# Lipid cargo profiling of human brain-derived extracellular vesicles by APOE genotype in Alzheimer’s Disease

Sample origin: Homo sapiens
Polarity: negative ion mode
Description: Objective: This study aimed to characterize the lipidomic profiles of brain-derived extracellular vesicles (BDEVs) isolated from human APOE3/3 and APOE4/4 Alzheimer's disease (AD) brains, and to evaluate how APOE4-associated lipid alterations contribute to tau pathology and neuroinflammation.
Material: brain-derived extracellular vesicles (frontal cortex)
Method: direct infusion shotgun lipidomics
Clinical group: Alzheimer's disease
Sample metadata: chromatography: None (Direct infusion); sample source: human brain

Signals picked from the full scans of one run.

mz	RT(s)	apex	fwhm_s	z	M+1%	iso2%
856.541	2	5.2e5	9	1	47	-
962.525	2	4.9e5	3	1	44	10
733.261	2	4.6e5	14	-	-	-
620.947	2	2.8e5	2	2	60	-
830.523	2	2.5e5	10	1	49	-
827.563	2	2.0e5	10	-	-	-
936.509	2	2.0e5	3	1	39	-
824.666	2	1.9e5	5	1	39	-
826.681	2	1.6e5	9	1	38	-
902.504	2	1.4e5	8	-	-	-
607.939	2	1.3e5	4	2	74	-
812.666	2	1.1e5	4	-	-	-
794.572	2	1.0e5	9	-	-	-
808.671	2	1.0e5	5	-	-	-
909.641	2	9.5e4	19	-	-	-
884.573	2	7.6e4	3	-	-	-
682.246	3	1.1e5	2	-	-	-
854.523	3	9.8e4	33	-	-	-
731.526	3	9.2e4	31	-	-	-
902.550	3	8.0e4	6	-	-	-
669.461	3	9.6e4	15	-	-	-
691.421	4	9.2e4	10	-	-	-
846.662	5	1.2e5	43	-	-	-
862.611	5	1.2e5	31	-	-	-
914.587	5	9.8e4	65	-	-	-
893.541	5	8.2e4	8	-	-	-
819.539	5	7.6e4	6	-	-	-
620.358	5	7.6e4	4	-	-	-
599.530	6	2.6e5	25	-	-	-
744.558	6	2.3e5	30	-	-	-
651.390	6	9.2e4	43	-	-	-
677.493	6	8.6e4	8	-	-	-
822.565	6	8.3e4	6	-	-	-
606.379	6	7.7e4	6	-	-	-
643.557	6	5.5e5	26	1	43	-
716.526	6	2.2e5	39	-	-	-
698.288	6	1.8e5	26	-	-	-
935.673	6	1.1e5	27	-	-	-
881.522	6	9.5e4	37	-	-	-
851.530	6	9.2e4	53	-	-	-
